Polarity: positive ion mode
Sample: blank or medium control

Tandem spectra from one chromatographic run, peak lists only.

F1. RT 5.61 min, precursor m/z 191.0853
Mass & relative abundance \\
117.0512 & 0.05 \\
128.9880 & 0.05 \\
157.0124 & 0.06 \\
159.0665 & 0.09 \\
170.9632 & 0.06 \\
171.0456 & 0.09 \\
180.0724 & 0.09 \\
189.0668 & 0.20 \\
191.0840 & 1.00 \\

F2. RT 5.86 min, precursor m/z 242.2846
Mass & relative abundance \\
83.0855 & 0.04 \\
85.1006 & 0.13 \\
186.9886 & 0.04 \\
222.0206 & 0.06 \\
242.2865 & 1.00 \\

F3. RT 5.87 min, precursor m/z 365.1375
Mass & relative abundance \\
113.0718 & 0.71 \\
131.0182 & 0.68 \\
157.0847 & 0.84 \\
205.0363 & 0.94 \\
258.0427 & 0.90 \\
271.0893 & 0.74 \\
332.0510 & 0.74 \\
345.0788 & 0.81 \\
363.0300 & 1.00 \\
363.2174 & 0.81 \\

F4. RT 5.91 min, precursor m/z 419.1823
Mass & relative abundance \\
113.0693 & 0.09 \\
178.9679 & 0.08 \\
197.0427 & 0.09 \\
215.1779 & 0.07 \\
221.0541 & 0.06 \\
225.0432 & 0.07 \\
335.3619 & 0.08 \\
370.0103 & 0.07 \\
401.2318 & 0.07 \\
419.1823 & 1.00 \\

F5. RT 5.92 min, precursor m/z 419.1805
Mass & relative abundance \\
189.0122 & 0.06 \\
205.0199 & 0.09 \\
219.0368 & 0.08 \\
231.1691 & 0.08 \\
239.1462 & 0.08 \\
243.0749 & 0.11 \\
253.0253 & 0.09 \\
372.9758 & 0.07 \\
398.0905 & 0.08 \\
419.1806 & 1.00 \\

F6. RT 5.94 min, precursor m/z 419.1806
Mass & relative abundance \\
98.9758 & 0.07 \\
110.9724 & 0.06 \\
176.9370 & 0.07 \\
212.9134 & 0.06 \\
351.9655 & 0.06 \\
384.1513 & 0.07 \\
385.1206 & 0.08 \\
393.0305 & 0.07 \\
399.1310 & 0.07 \\
419.1831 & 1.00 \\

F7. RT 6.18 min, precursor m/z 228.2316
Mass & relative abundance \\
93.0692 & 0.09 \\
101.0620 & 0.06 \\
129.0194 & 0.11 \\
146.9890 & 0.09 \\
170.0000 & 0.11 \\
188.0129 & 0.10 \\
191.1395 & 0.06 \\
192.9870 & 0.07 \\
220.0975 & 0.10 \\
228.2340 & 1.00 \\

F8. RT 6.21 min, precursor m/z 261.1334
Mass & relative abundance \\
97.0996 & 0.87 \\
131.0020 & 0.73 \\
191.0232 & 0.93 \\
199.9006 & 0.90 \\
203.0341 & 0.53 \\
207.9811 & 0.80 \\
221.0168 & 0.87 \\
239.9778 & 1.00 \\
254.9939 & 0.80 \\

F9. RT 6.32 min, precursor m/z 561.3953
Mass & relative abundance \\
194.0536 & 0.94 \\
251.9483 & 0.88 \\
282.2957 & 0.91 \\
352.8749 & 0.97 \\
415.3708 & 1.00 \\
453.6661 & 0.91 \\
498.5367 & 0.82 \\
506.8623 & 0.82 \\
557.6756 & 0.91 \\
559.3983 & 0.97 \\

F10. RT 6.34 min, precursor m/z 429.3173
Mass & relative abundance \\
112.0376 & 0.06 \\
252.1246 & 0.06 \\
253.0275 & 0.07 \\
295.0656 & 0.07 \\
316.0161 & 0.07 \\
330.9575 & 0.13 \\
340.9515 & 0.07 \\
390.0671 & 0.08 \\
407.1804 & 0.09 \\
429.3193 & 1.00 \\

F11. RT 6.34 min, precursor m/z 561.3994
Mass & relative abundance \\
119.0844 & 0.12 \\
200.2066 & 0.08 \\
281.0533 & 0.08 \\
337.9554 & 0.11 \\
365.2139 & 0.09 \\
438.6750 & 0.08 \\
456.8450 & 0.08 \\
470.1644 & 0.12 \\
559.4653 & 0.09 \\
561.3916 & 1.00 \\

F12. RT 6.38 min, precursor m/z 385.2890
Mass & relative abundance \\
80.0235 & 0.06 \\
121.1037 & 0.10 \\
183.1389 & 0.06 \\
283.1588 & 0.07 \\
335.0327 & 0.06 \\
370.0218 & 0.06 \\
370.2735 & 0.09 \\
383.0826 & 0.08 \\
383.2616 & 0.10 \\
385.2881 & 1.00 \\

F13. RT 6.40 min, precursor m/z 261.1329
Mass & relative abundance \\
98.9742 & 0.07 \\
109.9872 & 0.06 \\
149.0113 & 0.10 \\
163.0169 & 0.08 \\
188.1161 & 0.08 \\
194.9074 & 0.09 \\
215.9048 & 0.07 \\
230.0432 & 0.09 \\
261.1333 & 1.00 \\

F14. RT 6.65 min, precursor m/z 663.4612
Mass & relative abundance \\
215.0250 & 0.07 \\
227.1125 & 0.09 \\
252.9853 & 0.07 \\
292.9785 & 0.07 \\
459.0995 & 0.08 \\
546.8968 & 0.08 \\
561.0018 & 0.09 \\
592.0092 & 0.09 \\
622.0326 & 0.11 \\
663.4677 & 1.00 \\

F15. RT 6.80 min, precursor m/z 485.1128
Mass & relative abundance \\
189.0101 & 0.08 \\
241.0465 & 0.10 \\
298.1013 & 0.10 \\
317.0801 & 0.08 \\
319.1503 & 0.07 \\
439.0943 & 0.08 \\
441.2552 & 0.07 \\
443.0190 & 0.07 \\
463.1746 & 0.07 \\
485.1148 & 1.00 \\

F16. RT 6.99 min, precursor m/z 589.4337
Mass & relative abundance \\
89.0599 & 0.08 \\
145.1004 & 0.09 \\
169.0237 & 0.08 \\
347.2015 & 0.14 \\
413.0117 & 0.09 \\
441.1846 & 0.08 \\
490.2087 & 0.13 \\
587.3230 & 0.15 \\
587.7184 & 0.10 \\
589.4275 & 1.00 \\

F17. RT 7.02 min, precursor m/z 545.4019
Mass & relative abundance \\
90.0560 & 0.08 \\
226.8824 & 0.08 \\
338.9258 & 0.13 \\
368.9127 & 0.09 \\
392.9241 & 0.07 \\
431.2919 & 0.07 \\
494.3923 & 0.07 \\
542.2955 & 0.06 \\
543.3632 & 0.07 \\
545.4064 & 1.00 \\

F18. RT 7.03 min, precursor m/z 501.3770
Mass & relative abundance \\
123.0402 & 0.08 \\
178.1208 & 0.09 \\
194.9057 & 0.11 \\
303.0819 & 0.07 \\
498.2459 & 0.07 \\
499.1242 & 0.07 \\
499.2538 & 0.15 \\
499.3365 & 0.08 \\
499.3773 & 0.09 \\
501.3788 & 1.00 \\

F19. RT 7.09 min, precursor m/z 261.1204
Mass & relative abundance \\
97.0973 & 0.60 \\
183.1360 & 1.00 \\

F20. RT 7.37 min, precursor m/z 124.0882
Mass & relative abundance \\
83.0600 & 0.16 \\
96.0446 & 0.06 \\
124.0871 & 1.00 \\

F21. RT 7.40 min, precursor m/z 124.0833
Mass & relative abundance \\
83.0608 & 0.10 \\
95.0843 & 0.05 \\
124.0858 & 1.00 \\

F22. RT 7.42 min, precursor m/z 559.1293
Mass & relative abundance \\
89.0588 & 0.08 \\
171.0981 & 0.06 \\
225.0462 & 0.06 \\
227.0388 & 0.06 \\
267.0029 & 0.11 \\
287.0010 & 0.06 \\
524.3466 & 0.08 \\
556.3326 & 0.10 \\
557.2885 & 0.06 \\
559.1310 & 1.00 \\

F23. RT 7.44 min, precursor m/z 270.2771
Mass & relative abundance \\
197.0765 & 0.07 \\
211.0554 & 0.07 \\
211.1026 & 0.09 \\
237.2180 & 0.07 \\
251.1950 & 0.07 \\
270.2765 & 1.00 \\

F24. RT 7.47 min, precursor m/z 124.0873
Mass & relative abundance \\
115.9666 & 0.05 \\
124.0855 & 1.00 \\

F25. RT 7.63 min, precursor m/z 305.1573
Mass & relative abundance \\
173.0412 & 0.07 \\
221.0780 & 0.07 \\
265.1731 & 0.07 \\
305.1575 & 1.00 \\

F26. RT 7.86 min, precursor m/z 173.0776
Mass & relative abundance \\
119.9500 & 0.07 \\
133.9273 & 0.10 \\
141.9864 & 0.05 \\
173.0779 & 1.00 \\

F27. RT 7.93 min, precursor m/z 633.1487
Mass & relative abundance \\
355.0652 & 0.06 \\
357.0627 & 0.13 \\
360.0329 & 0.07 \\
371.1015 & 0.09 \\
373.0925 & 0.10 \\
374.1014 & 0.06 \\
629.9227 & 0.07 \\
631.3530 & 0.45 \\
631.4188 & 0.07 \\
633.1503 & 1.00 \\

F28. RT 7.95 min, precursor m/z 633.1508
Mass & relative abundance \\
115.0774 & 0.07 \\
194.1184 & 0.07 \\
221.1372 & 0.07 \\
223.0682 & 0.10 \\
225.0403 & 0.11 \\
267.1659 & 0.09 \\
373.1029 & 0.08 \\
374.1031 & 0.08 \\
631.3542 & 0.36 \\
633.1505 & 1.00 \\

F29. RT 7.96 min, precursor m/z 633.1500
Mass & relative abundance \\
85.1021 & 0.06 \\
175.0942 & 0.06 \\
357.0640 & 0.07 \\
372.1060 & 0.07 \\
373.1026 & 0.11 \\
425.3561 & 0.06 \\
447.1089 & 0.06 \\
631.3629 & 0.51 \\
631.4271 & 0.09 \\
633.1459 & 1.00 \\

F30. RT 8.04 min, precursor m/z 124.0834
Mass & relative abundance \\
123.0549 & 0.05 \\
123.0735 & 0.04 \\
123.0904 & 0.10 \\
124.0869 & 1.00 \\

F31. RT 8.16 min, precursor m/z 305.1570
Mass & relative abundance \\
153.0321 & 0.05 \\
164.9950 & 0.07 \\
209.8952 & 0.05 \\
233.1839 & 0.06 \\
240.1215 & 0.06 \\
285.7898 & 0.05 \\
305.1566 & 1.00 \\

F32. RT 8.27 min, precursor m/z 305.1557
Mass & relative abundance \\
80.9484 & 0.11 \\
135.0983 & 0.07 \\
181.1182 & 0.07 \\
200.0770 & 0.05 \\
263.8979 & 0.05 \\
283.8918 & 0.06 \\
286.1729 & 0.04 \\
289.1841 & 0.08 \\
303.1324 & 0.08 \\
305.1588 & 1.00 \\

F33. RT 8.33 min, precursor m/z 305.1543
Mass & relative abundance \\
80.9468 & 0.04 \\
133.0616 & 0.05 \\
140.8937 & 0.04 \\
191.0696 & 0.05 \\
298.9162 & 0.04 \\
303.1232 & 0.10 \\
303.2245 & 0.04 \\
305.1562 & 1.00 \\

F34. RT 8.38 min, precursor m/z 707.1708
Mass & relative abundance \\
175.1320 & 0.08 \\
186.1298 & 0.07 \\
204.1454 & 0.08 \\
246.9646 & 0.09 \\
287.0168 & 0.10 \\
343.0082 & 0.11 \\
373.1483 & 0.08 \\
431.0818 & 0.10 \\
574.3828 & 0.08 \\
707.1662 & 1.00 \\

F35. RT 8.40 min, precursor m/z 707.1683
Mass & relative abundance \\
223.0524 & 0.05 \\
225.0448 & 0.08 \\
299.0561 & 0.06 \\
355.0933 & 0.05 \\
357.0631 & 0.05 \\
373.1042 & 0.06 \\
438.2887 & 0.04 \\
448.1273 & 0.05 \\
526.2403 & 0.05 \\
707.1667 & 1.00 \\

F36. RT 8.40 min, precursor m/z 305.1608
Mass & relative abundance \\
80.9486 & 1.00 \\
186.0763 & 0.57 \\
225.0125 & 0.51 \\

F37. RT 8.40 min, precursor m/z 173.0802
Mass & relative abundance \\
86.0336 & 0.05 \\
173.0777 & 1.00 \\

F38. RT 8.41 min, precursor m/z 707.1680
Mass & relative abundance \\
166.1285 & 0.11 \\
273.9871 & 0.06 \\
286.0131 & 0.07 \\
356.0654 & 0.06 \\
373.0962 & 0.19 \\
431.0864 & 0.06 \\
446.1284 & 0.06 \\
447.1172 & 0.07 \\
703.4904 & 0.06 \\
707.1689 & 1.00 \\

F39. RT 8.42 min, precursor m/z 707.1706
Mass & relative abundance \\
99.0821 & 0.13 \\
208.1367 & 0.06 \\
349.2487 & 0.06 \\
357.0673 & 0.10 \\
371.1030 & 0.12 \\
372.1008 & 0.07 \\
382.2429 & 0.06 \\
627.3715 & 0.07 \\
703.6484 & 0.08 \\
707.1766 & 1.00 \\

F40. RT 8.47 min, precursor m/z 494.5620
Mass & relative abundance \\
134.0159 & 0.05 \\
159.0521 & 0.07 \\
177.0092 & 0.05 \\
190.9219 & 0.05 \\
268.8218 & 0.05 \\
302.8230 & 0.05 \\
306.9850 & 0.04 \\
480.4574 & 0.06 \\
491.2003 & 0.06 \\
494.5641 & 1.00 \\

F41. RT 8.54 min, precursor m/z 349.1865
Mass & relative abundance \\
98.9824 & 0.13 \\
148.1187 & 0.05 \\
209.0030 & 0.12 \\
261.1270 & 0.06 \\
269.1824 & 0.06 \\
277.1830 & 0.07 \\
347.1850 & 0.06 \\
347.2169 & 0.07 \\
349.1828 & 1.00 \\

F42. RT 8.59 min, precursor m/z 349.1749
Mass & relative abundance \\
80.9492 & 0.46 \\
169.1025 & 0.54 \\
237.1907 & 0.46 \\
347.1697 & 1.00 \\
347.2606 & 0.81 \\

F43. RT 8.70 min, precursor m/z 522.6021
Mass & relative abundance \\
175.0753 & 0.25 \\
185.0046 & 0.17 \\
188.9251 & 0.19 \\
190.9044 & 1.00 \\
251.1492 & 0.21 \\
319.7828 & 0.18 \\
334.0182 & 0.19 \\
355.1695 & 0.24 \\
379.8179 & 0.17 \\
520.5804 & 0.31 \\

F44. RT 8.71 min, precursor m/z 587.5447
Mass & relative abundance \\
82.9450 & 0.09 \\
90.9748 & 0.07 \\
117.0914 & 0.08 \\
310.3094 & 0.12 \\
338.8859 & 0.08 \\
345.0767 & 0.07 \\
348.1090 & 0.08 \\
505.3987 & 0.10 \\
563.7462 & 0.09 \\
587.5514 & 1.00 \\

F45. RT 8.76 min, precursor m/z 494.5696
Mass & relative abundance \\
111.1148 & 0.05 \\
117.0899 & 0.07 \\
272.1377 & 0.05 \\
279.1288 & 0.05 \\
301.0669 & 0.05 \\
403.3123 & 0.06 \\
467.8430 & 0.05 \\
491.8415 & 0.05 \\
492.5158 & 0.05 \\
494.5663 & 1.00 \\

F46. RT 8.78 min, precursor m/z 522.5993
Mass & relative abundance \\
83.0880 & 0.09 \\
90.9764 & 0.09 \\
190.9007 & 0.12 \\
235.1177 & 0.08 \\
243.8785 & 0.10 \\
378.1116 & 0.13 \\
403.8563 & 0.08 \\
431.9829 & 0.09 \\
520.5812 & 0.13 \\
522.5957 & 1.00 \\

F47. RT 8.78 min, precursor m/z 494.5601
Mass & relative abundance \\
202.8682 & 0.05 \\
231.0522 & 0.06 \\
242.2852 & 0.05 \\
255.2364 & 0.04 \\
281.0496 & 0.05 \\
294.1539 & 0.04 \\
416.2350 & 0.04 \\
419.3197 & 0.04 \\
477.4695 & 0.06 \\
494.5634 & 1.00 \\

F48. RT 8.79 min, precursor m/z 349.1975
Mass & relative abundance \\
227.1276 & 0.58 \\
255.0716 & 1.00 \\
273.1027 & 0.71 \\
330.0951 & 0.81 \\

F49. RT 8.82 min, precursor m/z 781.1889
Mass & relative abundance \\
117.0902 & 0.30 \\
195.1497 & 0.10 \\
225.0244 & 0.09 \\
268.0894 & 0.10 \\
287.1910 & 0.10 \\
355.0645 & 0.23 \\
525.8206 & 0.09 \\
729.4909 & 0.10 \\
778.9046 & 0.11 \\
781.1938 & 1.00 \\

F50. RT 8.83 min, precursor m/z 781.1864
Mass & relative abundance \\
291.2118 & 0.10 \\
298.0817 & 0.11 \\
355.0626 & 0.19 \\
371.1049 & 0.13 \\
373.1031 & 0.11 \\
430.0924 & 0.14 \\
467.3003 & 0.14 \\
505.3190 & 0.10 \\
554.3643 & 0.09 \\
781.1851 & 1.00 \\

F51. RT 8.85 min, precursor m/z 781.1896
Mass & relative abundance \\
137.1096 & 0.15 \\
175.1318 & 0.18 \\
251.1303 & 0.15 \\
355.0692 & 0.13 \\
372.1011 & 0.20 \\
373.0954 & 0.18 \\
416.3104 & 0.13 \\
777.9020 & 0.15 \\
778.6035 & 0.14 \\
781.1841 & 1.00 \\

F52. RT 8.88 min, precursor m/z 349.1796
Mass & relative abundance \\
183.0605 & 0.58 \\
209.1308 & 0.73 \\
217.1155 & 0.61 \\
233.0708 & 0.79 \\
244.0928 & 0.61 \\
254.1267 & 0.61 \\
263.0488 & 0.58 \\
289.1412 & 1.00 \\
347.1670 & 0.91 \\
347.2170 & 0.97 \\

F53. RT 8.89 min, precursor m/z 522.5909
Mass & relative abundance \\
101.0605 & 0.31 \\
188.9016 & 0.40 \\
190.9008 & 1.00 \\
270.3109 & 0.30 \\
308.8344 & 0.27 \\
348.1715 & 0.31 \\
362.1158 & 0.27 \\
385.1877 & 0.31 \\
520.3436 & 0.33 \\
520.5700 & 0.61 \\

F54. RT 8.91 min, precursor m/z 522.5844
Mass & relative abundance \\
97.0640 & 0.42 \\
190.9089 & 1.00 \\
191.0066 & 0.37 \\
270.2821 & 0.40 \\
271.3188 & 0.42 \\
275.0631 & 0.42 \\
356.8127 & 0.40 \\
358.8110 & 0.66 \\
516.8596 & 0.42 \\
520.5802 & 0.73 \\

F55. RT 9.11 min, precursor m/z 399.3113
Mass & relative abundance \\
115.9703 & 0.07 \\
133.9719 & 0.07 \\
175.1244 & 0.06 \\
175.1455 & 0.07 \\
179.1020 & 0.06 \\
213.0527 & 0.07 \\
252.9313 & 0.07 \\
378.0079 & 0.07 \\
397.2687 & 0.07 \\
399.3087 & 1.00 \\

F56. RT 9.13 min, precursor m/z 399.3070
Mass & relative abundance \\
123.0379 & 0.08 \\
148.9638 & 0.08 \\
173.0771 & 0.09 \\
196.1232 & 0.10 \\
203.0480 & 0.08 \\
234.1644 & 0.07 \\
237.1010 & 0.10 \\
337.3138 & 0.09 \\
340.1214 & 0.07 \\
399.3120 & 1.00 \\

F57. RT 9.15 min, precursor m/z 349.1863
Mass & relative abundance \\
97.0637 & 0.04 \\
112.0659 & 0.05 \\
178.0778 & 0.05 \\
182.0728 & 0.06 \\
195.1003 & 0.05 \\
235.1068 & 0.07 \\
277.1426 & 0.05 \\
329.2238 & 0.05 \\
347.1742 & 0.08 \\
349.1832 & 1.00 \\

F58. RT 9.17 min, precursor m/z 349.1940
Mass & relative abundance \\
190.9001 & 0.56 \\
203.1242 & 0.53 \\
207.1376 & 0.53 \\
262.1293 & 0.71 \\
285.0343 & 1.00 \\
333.2073 & 0.47 \\
347.2062 & 0.47 \\

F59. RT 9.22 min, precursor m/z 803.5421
Mass & relative abundance \\
117.0926 & 1.00 \\
159.1549 & 0.32 \\
233.1752 & 0.58 \\
281.8495 & 0.33 \\
353.2463 & 0.40 \\
425.3152 & 0.43 \\
496.8332 & 0.34 \\
628.3939 & 0.32 \\
699.4623 & 0.41 \\
773.5747 & 0.37 \\

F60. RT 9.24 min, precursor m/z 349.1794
Mass & relative abundance \\
98.1014 & 0.06 \\
162.0213 & 0.05 \\
264.1906 & 0.05 \\
291.0057 & 0.06 \\
305.2123 & 0.08 \\
347.1743 & 0.08 \\
349.1821 & 1.00 \\

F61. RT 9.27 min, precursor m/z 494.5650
Mass & relative abundance \\
96.9251 & 0.11 \\
125.0575 & 0.08 \\
173.0795 & 0.09 \\
191.0805 & 0.08 \\
200.8668 & 0.12 \\
228.1123 & 0.08 \\
329.2277 & 0.09 \\
360.2128 & 0.08 \\
492.5534 & 0.08 \\
494.5596 & 1.00 \\

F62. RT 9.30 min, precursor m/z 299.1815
Mass & relative abundance \\
90.9575 & 0.14 \\
125.0579 & 0.09 \\
150.1346 & 0.09 \\
167.9936 & 0.10 \\
213.1401 & 0.07 \\
241.1981 & 0.09 \\
253.2735 & 0.06 \\
254.1075 & 0.07 \\
254.1845 & 0.08 \\
299.1807 & 1.00 \\

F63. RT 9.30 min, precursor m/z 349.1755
Mass & relative abundance \\
121.0263 & 0.83 \\
195.1204 & 0.83 \\
286.9959 & 0.78 \\
289.1056 & 0.83 \\
347.1784 & 1.00 \\

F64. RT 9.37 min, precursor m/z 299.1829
Mass & relative abundance \\
82.9470 & 0.07 \\
135.0097 & 0.05 \\
184.8898 & 0.05 \\
199.0951 & 0.06 \\
257.0146 & 0.04 \\
263.1194 & 0.04 \\
280.1609 & 0.05 \\
283.1736 & 0.11 \\
299.1831 & 1.00 \\

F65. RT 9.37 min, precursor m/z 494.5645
Mass & relative abundance \\
85.0887 & 0.06 \\
146.9740 & 0.05 \\
260.9431 & 0.05 \\
270.3217 & 0.07 \\
327.1844 & 0.05 \\
341.2048 & 0.06 \\
369.8130 & 0.05 \\
393.1934 & 0.05 \\
435.3554 & 0.05 \\
494.5671 & 1.00 \\

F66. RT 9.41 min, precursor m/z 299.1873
Mass & relative abundance \\
132.9822 & 0.07 \\
157.0147 & 0.07 \\
167.1229 & 0.07 \\
231.1380 & 0.07 \\
250.1478 & 0.07 \\
254.1821 & 0.07 \\
280.2009 & 0.07 \\
281.0254 & 0.07 \\
283.1652 & 0.09 \\
299.1836 & 1.00 \\

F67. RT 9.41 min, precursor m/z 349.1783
Mass & relative abundance \\
244.8421 & 0.03 \\
268.9981 & 0.08 \\
291.7869 & 0.03 \\
315.2015 & 0.04 \\
332.1830 & 0.04 \\
349.1816 & 1.00 \\

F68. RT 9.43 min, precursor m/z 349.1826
Mass & relative abundance \\
85.1011 & 0.04 \\
113.1320 & 0.05 \\
181.1091 & 0.04 \\
198.1242 & 0.06 \\
233.1209 & 0.04 \\
249.2084 & 0.05 \\
333.1881 & 0.04 \\
347.1734 & 0.12 \\
347.3391 & 0.05 \\
349.1864 & 1.00 \\

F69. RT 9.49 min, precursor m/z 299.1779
Mass & relative abundance \\
170.9680 & 0.04 \\
181.0850 & 0.06 \\
189.1356 & 0.08 \\
197.1244 & 0.08 \\
253.1756 & 0.11 \\
256.9425 & 0.06 \\
279.2171 & 0.06 \\
281.2095 & 0.06 \\
297.2438 & 0.06 \\
299.1820 & 1.00 \\

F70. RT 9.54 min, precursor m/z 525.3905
Mass & relative abundance \\
161.0177 & 0.07 \\
190.9008 & 0.54 \\
205.1297 & 0.11 \\
215.0494 & 0.07 \\
363.1379 & 0.07 \\
366.9684 & 0.10 \\
459.7490 & 0.07 \\
522.5986 & 1.00 \\
523.2645 & 0.16 \\
523.5961 & 0.37 \\

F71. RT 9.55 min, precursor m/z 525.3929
Mass & relative abundance \\
190.9017 & 0.43 \\
192.8945 & 0.10 \\
207.1651 & 0.10 \\
208.9121 & 0.11 \\
358.8175 & 0.10 \\
368.8704 & 0.10 \\
459.9942 & 0.10 \\
522.5958 & 1.00 \\
523.6075 & 0.28 \\
525.3878 & 0.38 \\

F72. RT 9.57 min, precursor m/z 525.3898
Mass & relative abundance \\
165.1692 & 0.09 \\
190.9009 & 0.61 \\
208.9069 & 0.08 \\
256.3055 & 0.07 \\
296.3137 & 0.08 \\
318.9293 & 0.08 \\
413.1733 & 0.08 \\
522.6000 & 1.00 \\
523.6033 & 0.44 \\
525.3874 & 0.34 \\

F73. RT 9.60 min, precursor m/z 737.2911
Mass & relative abundance \\
99.0798 & 0.11 \\
176.0714 & 0.11 \\
287.1585 & 0.11 \\
302.9575 & 0.10 \\
383.2315 & 0.11 \\
417.0691 & 0.11 \\
569.3871 & 1.00 \\
570.3872 & 0.44 \\
668.3928 & 0.10 \\
734.7068 & 0.13 \\

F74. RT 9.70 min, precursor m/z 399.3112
Mass & relative abundance \\
137.0560 & 0.09 \\
148.9350 & 0.07 \\
165.0549 & 0.08 \\
185.9479 & 0.07 \\
212.9889 & 0.08 \\
247.9356 & 0.11 \\
248.9144 & 0.06 \\
395.9081 & 0.06 \\
397.2831 & 0.14 \\
399.3121 & 1.00 \\

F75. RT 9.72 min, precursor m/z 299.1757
Mass & relative abundance \\
138.1281 & 0.41 \\
221.0597 & 0.36 \\
223.2144 & 0.70 \\
233.2290 & 0.41 \\
233.9931 & 0.30 \\
242.1370 & 0.30 \\
282.1092 & 0.26 \\
283.1776 & 1.00 \\
297.1605 & 0.38 \\

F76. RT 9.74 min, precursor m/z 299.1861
Mass & relative abundance \\
99.0449 & 0.05 \\
149.0050 & 0.09 \\
153.0898 & 0.06 \\
163.1041 & 0.05 \\
173.0920 & 0.07 \\
253.1722 & 0.06 \\
258.8718 & 0.05 \\
283.1735 & 0.13 \\
297.2211 & 0.05 \\
299.1829 & 1.00 \\

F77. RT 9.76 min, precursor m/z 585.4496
Mass & relative abundance \\
123.0468 & 0.08 \\
147.0528 & 0.10 \\
268.9543 & 0.08 \\
387.1926 & 0.10 \\
415.0783 & 0.09 \\
415.2604 & 0.12 \\
416.7810 & 0.13 \\
583.3032 & 0.17 \\
583.4192 & 0.12 \\
585.4512 & 1.00 \\

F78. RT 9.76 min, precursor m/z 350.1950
Mass & relative abundance \\
119.0088 & 0.20 \\
151.0285 & 0.25 \\
195.1180 & 0.28 \\
196.9096 & 0.15 \\
264.1852 & 0.24 \\
265.1201 & 0.19 \\
291.0849 & 0.20 \\
330.9619 & 0.16 \\
350.1962 & 1.00 \\

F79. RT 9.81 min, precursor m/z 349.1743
Mass & relative abundance \\
180.8692 & 0.97 \\
205.0430 & 0.53 \\
216.1872 & 0.66 \\
289.0981 & 0.72 \\
291.1549 & 0.88 \\
291.2942 & 0.88 \\
293.1730 & 0.59 \\
302.9123 & 0.50 \\
318.0518 & 0.72 \\
347.1357 & 1.00 \\

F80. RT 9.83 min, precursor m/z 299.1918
Mass & relative abundance \\
115.0760 & 0.39 \\
123.0422 & 0.65 \\
132.9859 & 0.39 \\
142.0543 & 0.39 \\
173.9838 & 0.47 \\
228.1308 & 0.73 \\
249.8748 & 0.47 \\
253.1809 & 0.78 \\
283.1833 & 1.00 \\
297.2486 & 0.78 \\

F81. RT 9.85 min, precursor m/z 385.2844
Mass & relative abundance \\
98.9241 & 0.71 \\
107.9671 & 0.89 \\
123.0426 & 0.60 \\
238.1252 & 0.87 \\
322.8789 & 0.76 \\
340.1923 & 0.87 \\
360.8205 & 0.95 \\
383.1671 & 0.58 \\
383.2751 & 1.00 \\
383.3125 & 1.00 \\

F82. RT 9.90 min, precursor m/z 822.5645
Mass & relative abundance \\
136.9160 & 0.11 \\
293.1985 & 0.11 \\
325.2133 & 0.10 \\
384.2603 & 0.10 \\
461.3698 & 0.10 \\
691.9743 & 0.10 \\
706.2621 & 0.11 \\
819.0334 & 0.11 \\
819.8175 & 0.11 \\
822.5666 & 1.00 \\

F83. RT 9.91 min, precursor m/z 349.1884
Mass & relative abundance \\
107.0782 & 0.93 \\
136.9130 & 0.81 \\
190.9270 & 0.59 \\
208.1538 & 0.89 \\
241.0144 & 0.59 \\
251.1141 & 0.67 \\
267.1468 & 0.96 \\
290.1026 & 0.96 \\
306.9757 & 0.59 \\
331.1832 & 1.00 \\

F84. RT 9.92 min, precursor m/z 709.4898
Mass & relative abundance \\
136.0351 & 0.39 \\
175.1323 & 0.47 \\
259.8504 & 0.54 \\
365.9983 & 0.42 \\
526.0152 & 0.37 \\
706.4800 & 0.41 \\
706.5308 & 0.40 \\
706.7400 & 1.00 \\
706.9734 & 0.71 \\
707.2172 & 0.39 \\

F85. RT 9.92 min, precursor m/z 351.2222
Mass & relative abundance \\
115.9598 & 0.08 \\
123.0882 & 0.08 \\
173.0782 & 0.06 \\
175.1450 & 0.06 \\
238.9204 & 0.06 \\
249.1082 & 0.15 \\
308.1072 & 0.06 \\
348.8466 & 0.08 \\
349.1835 & 1.00 \\
349.2754 & 0.06 \\

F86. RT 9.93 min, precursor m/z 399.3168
Mass & relative abundance \\
117.9598 & 0.47 \\
122.9820 & 0.36 \\
133.9742 & 0.36 \\
179.1042 & 0.32 \\
254.9729 & 0.35 \\
367.9990 & 0.94 \\
377.0020 & 0.40 \\
378.0047 & 1.00 \\
387.0070 & 0.97 \\
397.3226 & 0.69 \\

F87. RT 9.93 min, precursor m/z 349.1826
Mass & relative abundance \\
127.1409 & 0.04 \\
162.1003 & 0.04 \\
174.0485 & 0.04 \\
178.9896 & 0.04 \\
209.1099 & 0.05 \\
263.1271 & 0.06 \\
281.1222 & 0.05 \\
347.1884 & 0.09 \\
347.2234 & 0.04 \\
349.1855 & 1.00 \\

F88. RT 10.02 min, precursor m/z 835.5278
Mass & relative abundance \\
160.0044 & 0.06 \\
173.0776 & 1.00 \\
174.0830 & 0.18 \\
259.1699 & 0.06 \\
338.2508 & 0.07 \\
363.9105 & 0.06 \\
459.2983 & 0.07 \\
548.9794 & 0.06 \\
685.4406 & 0.07 \\
754.2690 & 0.07 \\

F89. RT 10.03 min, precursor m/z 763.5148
Mass & relative abundance \\
101.0704 & 1.00 \\
166.1212 & 0.07 \\
173.1099 & 0.07 \\
267.1127 & 0.10 \\
283.2586 & 0.07 \\
287.1187 & 0.07 \\
393.9784 & 0.07 \\
572.9161 & 0.07 \\
664.3158 & 0.10 \\
761.5397 & 0.11 \\

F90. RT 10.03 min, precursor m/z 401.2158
Mass & relative abundance \\
136.9648 & 0.08 \\
263.9480 & 0.07 \\
325.6503 & 0.09 \\
352.6750 & 0.43 \\
353.6820 & 0.16 \\
354.1773 & 0.07 \\
354.6763 & 0.07 \\
367.1106 & 0.09 \\
390.7067 & 0.06 \\
399.3056 & 1.00 \\

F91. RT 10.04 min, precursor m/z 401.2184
Mass & relative abundance \\
80.9496 & 0.08 \\
115.9620 & 0.28 \\
162.0139 & 0.09 \\
183.9594 & 0.08 \\
220.0052 & 0.08 \\
352.6859 & 0.19 \\
353.1813 & 0.27 \\
353.6708 & 0.11 \\
390.7138 & 0.08 \\
399.3087 & 1.00 \\

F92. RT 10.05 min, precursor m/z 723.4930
Mass & relative abundance \\
439.1960 & 0.06 \\
495.2666 & 0.06 \\
663.4542 & 0.13 \\
664.4553 & 0.04 \\
685.4351 & 1.00 \\
686.4405 & 0.33 \\
687.4365 & 0.07 \\

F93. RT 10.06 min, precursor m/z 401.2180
Mass & relative abundance \\
115.9650 & 0.18 \\
352.6766 & 0.63 \\
353.1763 & 0.19 \\
353.6766 & 0.29 \\
367.9930 & 0.17 \\
368.9947 & 0.20 \\
377.9956 & 0.31 \\
387.0043 & 0.18 \\
389.7040 & 0.17 \\
399.3078 & 1.00 \\

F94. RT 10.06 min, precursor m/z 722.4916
Mass & relative abundance \\
383.1389 & 0.08 \\
439.2030 & 0.12 \\
495.2583 & 0.12 \\
496.2789 & 0.06 \\
551.3311 & 0.10 \\
552.3295 & 0.06 \\
663.4521 & 0.13 \\
685.4354 & 1.00 \\
686.4425 & 0.45 \\
719.4166 & 0.07 \\

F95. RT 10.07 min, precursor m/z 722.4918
Mass & relative abundance \\
383.1436 & 0.05 \\
439.2037 & 0.04 \\
495.2631 & 0.06 \\
551.3224 & 0.07 \\
607.3997 & 0.08 \\
608.3936 & 0.05 \\
663.4569 & 0.08 \\
664.4564 & 0.12 \\
685.4333 & 1.00 \\
686.4404 & 0.25 \\

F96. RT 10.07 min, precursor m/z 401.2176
Mass & relative abundance \\
266.0476 & 0.12 \\
311.9531 & 0.10 \\
329.9939 & 0.14 \\
332.9876 & 0.10 \\
352.6817 & 0.39 \\
353.1867 & 0.31 \\
353.6778 & 0.11 \\
380.8961 & 0.10 \\
393.9698 & 0.14 \\
399.3092 & 1.00 \\

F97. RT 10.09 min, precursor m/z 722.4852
Mass & relative abundance \\
439.2022 & 0.06 \\
495.2615 & 0.09 \\
663.4538 & 0.21 \\
664.4581 & 0.09 \\
685.4378 & 1.00 \\
686.4364 & 0.22 \\
719.4040 & 0.05 \\

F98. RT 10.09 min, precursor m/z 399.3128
Mass & relative abundance \\
190.8971 & 0.08 \\
209.1145 & 0.05 \\
268.1133 & 0.07 \\
350.9689 & 0.05 \\
352.6761 & 0.14 \\
353.6824 & 0.10 \\
368.0029 & 0.09 \\
378.0110 & 0.06 \\
397.3342 & 0.09 \\
399.3074 & 1.00 \\

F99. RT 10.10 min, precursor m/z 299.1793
Mass & relative abundance \\
80.9486 & 0.82 \\
127.1118 & 0.68 \\
236.8868 & 0.86 \\
256.1377 & 0.89 \\
257.1287 & 0.61 \\
283.1686 & 1.00 \\
284.3091 & 0.82 \\

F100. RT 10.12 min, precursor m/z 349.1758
Mass & relative abundance \\
121.0625 & 0.25 \\
133.9778 & 0.19 \\
178.9836 & 0.19 \\
193.1418 & 0.21 \\
199.9585 & 0.19 \\
237.0068 & 0.13 \\
293.1307 & 0.17 \\
315.0430 & 0.22 \\
333.1915 & 0.15 \\
347.1698 & 1.00 \\
